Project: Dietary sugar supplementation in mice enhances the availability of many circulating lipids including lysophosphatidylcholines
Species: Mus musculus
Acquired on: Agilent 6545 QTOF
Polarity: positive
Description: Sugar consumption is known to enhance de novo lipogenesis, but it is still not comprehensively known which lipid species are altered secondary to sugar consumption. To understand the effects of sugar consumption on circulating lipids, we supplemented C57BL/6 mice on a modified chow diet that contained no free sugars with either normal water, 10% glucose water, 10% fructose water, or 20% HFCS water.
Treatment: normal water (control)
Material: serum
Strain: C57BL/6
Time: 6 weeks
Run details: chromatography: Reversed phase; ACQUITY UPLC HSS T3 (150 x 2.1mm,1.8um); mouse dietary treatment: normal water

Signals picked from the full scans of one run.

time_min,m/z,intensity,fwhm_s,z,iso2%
1.26,385.3,2.0e3,4,-,-
1.27,485.4,5.9e3,3,1,-
1.27,384.8,3.6e3,4,1,-
1.28,1171.3,2.0e3,5,1,-
1.29,990.4,1.3e4,4,1,11
1.29,973.3,1.1e4,4,1,11
1.29,1149.3,6.4e3,4,1,15
1.30,995.3,2.4e3,6,1,15
1.31,258.1,1.6e5,3,1,1
1.31,205.1,4.9e3,1,-,-
1.31,154.1,2.3e3,3,-,-
1.31,166.1,2.2e3,3,-,-
1.32,184.1,1.0e4,3,1,-
1.32,202.2,6.3e3,1,1,-
1.32,159.1,3.3e3,3,-,-
1.32,192.2,8.5e3,2,1,18
1.33,204.1,1.3e5,2,1,1
1.33,160.1,8.2e4,4,1,-
1.33,162.1,4.8e4,4,1,2
1.33,160.1,1.8e4,4,1,-
1.33,520.3,2.0e3,2,-,-
1.34,202.2,8.5e3,3,1,-
1.34,169.1,2.4e3,2,-,-
1.34,564.4,2.2e3,2,-,-
1.34,185.1,2.0e3,4,-,-
1.34,404.2,1.9e3,6,1,-
1.35,192.2,8.9e3,2,1,18
1.35,152.1,2.3e3,5,-,-
1.35,152.1,2.2e3,4,-,-
1.35,167.1,2.2e3,3,-,-
1.35,196.1,1.9e3,5,-,-
1.36,166.1,1.6e4,5,1,6
1.36,316.2,9.7e3,3,-,-
1.36,180.1,3.9e3,6,1,27
1.36,174.1,3.3e3,4,1,27
1.36,158.1,3.1e3,5,1,-
1.36,437.2,2.2e3,2,-,-
1.36,218.1,2.2e3,4,-,-
1.37,275.1,4.9e3,3,1,-
1.37,203.1,4.6e3,3,-,-
1.37,319.1,4.6e3,4,1,-
1.37,231.1,4.3e3,3,1,11
1.37,154.1,3.4e3,5,-,-
1.37,363.2,2.6e3,3,1,-
1.37,154.1,2.1e3,5,-,-
1.37,280.1,1.7e4,2,1,2
1.37,217.1,3.0e3,2,1,-
1.37,221.0,2.9e3,2,1,-
1.37,153.1,2.8e3,6,-,-
1.37,371.2,2.1e3,3,-,-
1.38,257.1,3.7e3,2,1,9
1.39,608.4,2.9e3,6,1,9
1.39,613.3,1.9e3,4,1,-
1.40,476.3,5.9e3,7,-,-
1.40,520.3,5.1e3,7,1,7
1.40,564.4,3.8e3,6,-,-
1.40,525.3,3.4e3,4,1,-
1.40,569.3,2.5e3,4,1,-
1.40,155.2,1.9e3,5,-,-
1.41,481.3,5.4e3,5,1,-
1.42,437.2,7.5e3,4,1,5
1.42,275.1,2.5e3,3,-,-
1.42,393.2,1.2e4,5,1,-
1.42,283.2,9.1e3,3,1,5
1.42,432.3,7.3e3,7,1,-
1.42,274.1,2.8e3,5,-,-
1.42,235.2,2.3e3,6,-,-
1.43,305.2,3.0e4,4,1,3
1.43,349.2,1.8e4,5,1,3
1.43,388.3,9.8e3,5,1,-
1.43,335.2,2.0e3,6,-,-
1.43,230.1,1.8e3,5,-,-
1.44,261.1,4.6e4,3,1,1
1.44,316.2,2.0e4,3,1,3
1.44,344.2,8.8e3,5,1,-
1.44,327.2,8.3e3,5,1,5
1.44,371.2,3.5e3,5,1,-
1.44,291.1,2.3e3,4,1,-
1.45,217.1,3.6e4,3,1,1
1.45,239.1,1.1e4,3,1,-
1.45,173.1,3.7e3,3,-,-
1.45,321.1,2.8e3,3,1,-
1.45,300.2,2.7e3,4,1,-
1.45,177.1,2.1e3,4,-,-
1.46,195.1,4.6e3,4,-,-
1.46,277.1,3.3e3,4,1,-
1.46,365.2,3.1e3,3,1,-
1.53,599.4,2.2e4,3,1,6
1.54,513.4,2.2e3,4,1,-
1.56,526.4,7.2e3,4,1,-
1.56,526.9,4.1e3,4,1,-
1.56,882.6,3.2e3,3,1,16
1.57,441.8,5.6e3,5,1,-
1.57,442.3,3.3e3,4,-,-
1.57,156.1,2.0e3,6,-,-
1.57,165.1,2.9e3,6,-,-
1.60,273.2,2.0e3,6,1,-
1.61,430.2,6.2e3,7,1,-
1.66,296.2,2.2e3,6,1,-
1.71,226.2,3.9e3,2,1,-
1.72,309.2,3.5e3,7,1,-
1.72,331.2,2.8e3,8,1,-
1.74,226.2,4.5e3,4,1,-
1.81,384.3,3.6e3,7,1,-
1.81,367.3,2.8e3,6,-,-
1.81,389.3,2.5e3,5,-,-
1.81,451.2,2.3e3,9,1,-
1.82,583.4,2.3e3,8,1,-
1.90,713.4,1.9e3,4,1,-
1.91,476.3,2.0e3,2,-,-
1.91,442.3,4.7e3,7,1,-
1.92,489.3,3.6e3,2,-,-
1.95,387.2,1.1e6,3,-,-
1.95,269.1,1.9e3,8,-,-
1.96,404.2,1.8e5,7,1,3
1.96,474.3,1.3e5,8,1,4
1.96,267.1,1.2e5,7,-,-
1.96,389.2,2.9e4,7,-,-
1.96,790.4,2.8e4,6,1,-
1.96,409.2,2.2e4,9,-,-
1.96,281.1,1.7e4,8,-,-
1.96,425.1,1.5e4,8,1,-
1.96,460.3,5.7e3,5,1,-
1.96,795.3,4.0e3,6,1,-
1.96,503.3,3.6e3,6,-,-
1.98,265.1,2.0e3,8,-,-
1.99,268.1,1.4e4,7,-,-
1.99,792.4,2.7e3,6,1,-
2.00,387.2,1.1e6,4,1,-
2.00,431.2,2.8e4,10,1,-
2.00,488.3,1.8e4,9,1,-
2.00,369.2,1.3e4,8,1,-
2.00,410.2,4.9e3,9,1,-
2.00,249.1,4.7e3,8,-,-
2.00,476.3,4.2e3,4,-,-
2.00,390.2,3.1e3,8,-,-
2.00,282.1,2.8e3,8,1,-
2.00,263.1,2.5e3,7,-,-
2.05,500.4,3.5e3,7,1,-
2.05,426.3,2.1e3,7,1,-
2.15,274.3,2.4e3,7,-,-
2.23,172.2,3.3e3,5,1,-
2.25,159.0,4.1e3,262,-,-
2.25,352.9,3.1e3,215,-,-
2.25,558.4,2.4e3,8,1,-
2.25,244.3,2.3e3,7,1,12
2.29,343.3,2.7e3,6,1,-
2.38,226.3,3.5e3,7,1,-
2.39,267.1,2.9e3,7,-,-
2.44,320.3,3.4e3,9,1,-
2.47,387.2,8.7e3,7,1,3
2.47,474.3,4.8e3,8,1,-
2.47,488.3,3.2e3,7,1,-
2.49,237.1,4.9e3,7,1,-
2.62,304.3,3.0e3,10,1,-
2.68,230.2,2.7e3,8,-,-
2.75,288.3,4.0e3,7,1,-
2.77,456.3,3.1e3,7,1,-
2.79,470.3,2.0e3,7,-,-
2.80,280.2,7.3e3,6,1,-
2.80,219.2,6.1e3,6,1,-
2.80,369.2,3.7e3,8,1,-
2.82,327.1,2.9e3,8,-,-
2.97,177.0,8.3e3,355,-,-
3.06,501.4,2.2e3,7,-,-
3.07,542.3,1.4e4,7,1,6
3.07,199.0,4.7e3,482,-,-
3.17,374.9,1.9e3,196,-,-
3.25,468.3,2.5e3,7,1,-
3.31,518.3,5.3e3,9,-,-
3.39,286.3,2.0e3,10,-,-
3.44,568.3,2.5e4,7,1,6
3.57,494.3,1.2e4,9,1,5
3.64,544.3,2.1e4,8,1,6
3.66,568.3,1.9e5,8,1,4
3.66,314.3,4.1e3,10,-,-
3.68,515.4,1.9e3,17,1,-
3.69,184.1,3.7e3,10,-,-
3.69,268.3,1.9e3,10,1,-
3.72,572.4,2.6e3,10,1,-
3.73,520.3,7.0e4,7,1,4
3.78,528.4,3.7e3,2,-,-
3.80,332.3,2.1e3,11,1,-
3.82,616.2,5.2e3,11,1,10
3.85,526.3,5.2e3,7,1,-
3.85,528.4,3.9e3,6,1,-
3.89,544.3,2.4e5,7,1,3
3.90,484.4,5.2e3,8,1,-
3.98,440.4,5.8e3,8,1,-
4.02,520.3,5.1e5,8,1,3
4.02,542.3,2.9e3,7,1,-
4.05,396.3,4.8e3,8,1,-
4.10,502.3,2.9e3,7,1,-
4.11,371.2,4.6e3,8,1,-
4.14,335.3,2.3e3,8,1,-
4.17,570.4,3.3e3,8,1,-
4.19,291.3,2.0e3,7,-,-
4.24,478.3,2.5e3,7,1,-
4.40,369.1,2.2e3,8,1,-
4.51,372.3,3.1e3,9,1,-
4.52,496.3,5.3e4,8,1,3
4.52,184.1,3.4e3,8,-,-
4.61,546.4,8.6e3,8,1,7
4.63,507.3,2.6e3,9,-,-
4.64,590.3,7.7e3,10,-,-
4.64,369.2,3.5e3,9,-,-
4.65,576.3,4.4e4,9,1,6
4.65,249.1,3.7e3,9,-,-
4.66,489.2,3.5e4,9,1,5
4.66,506.3,8.4e3,9,-,-
4.67,591.4,3.2e3,9,1,-
4.74,556.4,2.0e3,16,-,-
4.87,512.4,2.2e3,15,1,-
4.92,496.3,3.8e5,8,1,3
4.92,518.3,2.5e3,7,1,-
4.93,184.1,2.4e3,8,-,-
4.93,468.4,2.0e3,17,-,-
4.97,522.4,6.1e3,9,-,-
5.00,523.4,1.9e3,9,1,-
5.16,454.3,5.9e3,7,-,-
5.19,282.3,4.7e3,34,-,-
5.29,321.2,2.4e3,10,1,-
5.31,281.2,2.6e3,10,-,-
5.35,524.4,2.8e3,8,1,-
5.35,522.4,7.1e4,8,-,-
5.38,523.4,1.5e4,8,-,-
5.45,282.3,5.7e3,15,1,-
5.55,282.3,5.4e3,4,-,-
5.60,526.4,2.1e3,24,-,-
5.61,321.2,1.9e3,8,-,-
5.65,282.3,5.7e3,15,-,-
5.75,482.4,2.0e3,13,1,-
5.78,314.2,2.2e3,7,-,-
5.81,321.2,1.9e3,8,1,-
6.01,356.4,3.1e3,14,1,-
6.24,336.3,3.2e3,9,1,-
6.39,576.3,3.9e3,6,1,-
6.39,590.3,2.5e3,7,1,-
6.51,352.3,3.1e3,10,1,-
6.52,439.4,2.1e3,9,-,-
6.71,524.4,4.8e3,8,1,-
7.21,524.4,4.4e4,7,1,4
7.42,682.3,2.6e3,7,-,-
7.44,724.4,7.1e4,6,1,6
7.44,637.3,6.4e4,6,1,5
7.44,654.3,1.5e5,7,1,5
7.45,738.4,3.5e4,7,1,7
7.45,659.3,1.3e4,7,1,7
7.45,681.3,6.8e3,7,-,-
7.45,675.3,2.3e3,8,-,-
7.54,482.3,5.4e3,7,1,-
7.68,256.3,2.7e3,15,-,-
7.95,440.4,6.1e3,2,-,-
8.02,440.4,2.0e4,5,1,5
8.07,354.3,3.0e3,6,-,-
8.08,376.3,2.0e3,7,1,-
8.10,441.4,2.5e3,5,-,-
8.10,336.3,1.9e3,7,-,-
8.83,430.4,2.1e3,3,-,-
8.92,408.3,2.1e3,7,1,20
8.94,473.4,3.7e3,6,1,-
9.48,473.4,3.8e3,8,1,-
9.48,408.3,2.3e3,7,1,-
9.81,724.4,1.9e3,6,-,-
10.21,283.3,3.0e3,11,-,-
10.21,396.9,1.9e3,610,-,-
10.21,304.3,3.3e3,7,1,-
10.22,220.9,3.0e3,455,-,-
10.25,282.3,1.6e4,11,-,-
10.26,284.3,1.1e4,6,1,-
10.60,310.3,2.1e4,7,1,-
10.96,310.3,7.0e3,8,1,-
11.00,571.4,1.8e3,7,-,-
11.02,468.4,1.4e4,6,1,4
11.03,298.3,1.8e3,7,1,-
11.09,336.3,6.1e3,6,1,-
11.57,276.3,1.8e3,6,1,-
11.62,478.4,1.8e3,6,-,-
11.83,458.4,3.0e3,6,-,-
11.84,371.3,7.0e3,5,1,-
11.84,393.3,6.5e3,5,1,-
12.31,724.4,4.0e3,2,-,-
12.31,417.2,2.7e3,5,1,-
12.35,660.3,2.1e3,5,-,-
12.36,736.4,1.1e4,6,1,12
12.37,708.4,3.0e5,6,1,6
12.37,722.4,1.9e5,6,1,6
12.37,638.3,8.9e4,6,1,5
12.37,621.3,8.0e4,6,1,4
12.37,643.3,4.2e4,6,1,6
12.37,665.3,6.7e3,6,1,8
12.37,1263.6,3.3e3,5,1,21
12.38,694.4,2.7e3,7,1,-
12.39,659.3,6.0e3,7,-,-
12.52,540.4,7.3e3,7,1,6
12.69,312.3,2.8e4,5,1,2
12.69,256.3,1.9e3,9,1,-
12.69,282.3,1.0e4,14,1,-
12.69,334.3,5.3e3,4,1,-
12.71,304.3,2.7e3,6,-,-
12.76,360.3,3.1e4,9,1,-
12.77,619.6,3.3e3,10,1,19
12.79,678.7,3.6e3,2,-,-
12.82,338.3,1.0e6,3,1,2
12.82,240.2,2.7e3,6,1,-
12.83,675.7,5.4e5,6,1,9
12.83,156.1,3.0e3,6,1,-
12.83,382.4,2.9e3,10,-,-
12.83,303.3,2.9e3,7,1,-
12.83,170.2,2.5e3,7,1,-
12.83,268.3,2.5e3,7,1,-
12.83,198.2,3.1e3,7,1,-
12.84,338.3,1.0e6,3,1,2
12.84,321.3,1.3e4,7,1,3
12.84,254.2,3.2e3,7,-,-
12.84,184.2,2.7e3,6,1,-
12.85,697.7,7.6e3,9,1,12
12.85,212.2,3.2e3,6,-,-
12.85,226.2,2.9e3,6,-,-
12.85,242.9,2.1e3,211,-,-
13.21,675.7,6.0e4,5,1,7
13.21,321.3,3.2e3,6,1,-
13.22,338.3,2.5e5,6,1,2
13.22,360.3,6.5e3,6,1,-
13.22,697.7,2.5e3,6,1,13
13.31,642.4,4.0e3,6,1,-
13.31,712.5,3.3e3,6,1,11
13.46,506.4,2.0e3,24,-,-
13.55,441.3,1.8e3,30,-,-
14.19,219.2,2.1e3,5,1,-
14.19,801.6,1.7e4,5,1,11
14.19,822.5,8.3e3,7,1,19
14.19,828.6,2.1e3,6,1,21
14.19,806.5,1.9e3,7,1,-
14.73,606.5,2.7e3,6,1,16
14.73,519.4,2.4e3,6,1,-
14.74,541.4,2.2e3,6,1,15
14.77,599.5,1.9e3,6,1,-
14.77,881.5,2.1e3,6,1,17
14.77,876.6,1.9e3,6,-,-
14.81,340.4,6.6e4,6,1,2
14.82,679.7,6.5e3,5,1,12
14.82,705.7,2.9e3,4,1,14
14.82,638.4,2.1e3,6,1,-
14.83,366.4,1.6e4,6,1,4
14.91,568.5,4.1e3,6,1,-
14.91,830.6,3.2e3,11,1,18
14.95,429.4,2.5e3,7,1,-
14.96,522.5,2.0e3,6,1,-
14.98,740.5,2.7e3,6,1,-
14.98,670.5,2.6e3,6,1,-
15.17,366.4,3.3e3,6,1,-
15.18,757.6,2.0e3,16,-,-
15.26,780.6,1.3e4,7,1,12
15.27,802.5,1.8e3,7,-,-
15.29,806.6,6.4e3,8,1,15
15.31,756.6,4.4e3,17,-,-
15.37,318.3,2.5e3,6,1,-
15.49,782.6,1.3e4,7,1,12
15.49,542.4,2.1e3,6,-,-
15.49,804.6,1.9e3,8,1,-
15.50,502.4,2.2e3,6,1,20
15.68,756.6,3.1e3,11,1,-
15.74,725.6,4.2e3,5,1,12
15.75,703.6,1.6e4,6,1,8
15.79,807.6,5.0e5,3,-,-
15.81,1232.3,2.6e3,6,-,-
15.82,806.6,1.0e6,7,1,13
15.82,1612.1,8.2e3,5,1,-
15.82,1231.8,3.2e3,6,1,-
15.82,1231.3,2.0e3,6,-,-
15.83,1634.1,3.7e3,6,1,-
15.83,897.5,2.5e3,11,1,-
15.84,828.6,1.1e5,9,1,8
15.84,829.1,4.4e3,8,1,-
15.84,1004.5,3.2e3,11,-,-
15.85,844.5,5.8e3,10,1,-
15.86,896.5,5.2e3,10,-,-
15.88,913.5,2.7e3,12,1,17
15.89,832.6,8.8e3,2,-,-
15.97,832.6,4.4e4,3,-,-
15.99,854.6,7.4e3,7,1,14
16.08,628.5,1.1e4,2,-,-
16.08,931.5,2.2e3,4,1,16
16.08,832.6,5.6e4,3,1,9
16.10,909.6,2.3e4,7,1,11
16.10,732.6,7.4e3,5,1,13
16.10,792.6,2.0e3,6,1,26
16.11,974.7,3.2e3,6,1,18
16.11,988.7,1.9e3,5,1,26
16.13,627.5,5.7e4,6,1,7
16.13,904.6,7.2e4,5,1,9
16.13,887.6,3.8e4,6,1,11
16.16,782.6,1.2e6,4,1,11
16.16,764.5,1.2e4,6,1,12
16.18,808.6,1.3e4,3,-,-
16.18,1564.1,9.6e3,4,1,-
16.21,804.6,6.1e4,6,1,-
16.22,820.5,3.2e3,6,1,20
16.22,805.1,2.7e3,4,-,-
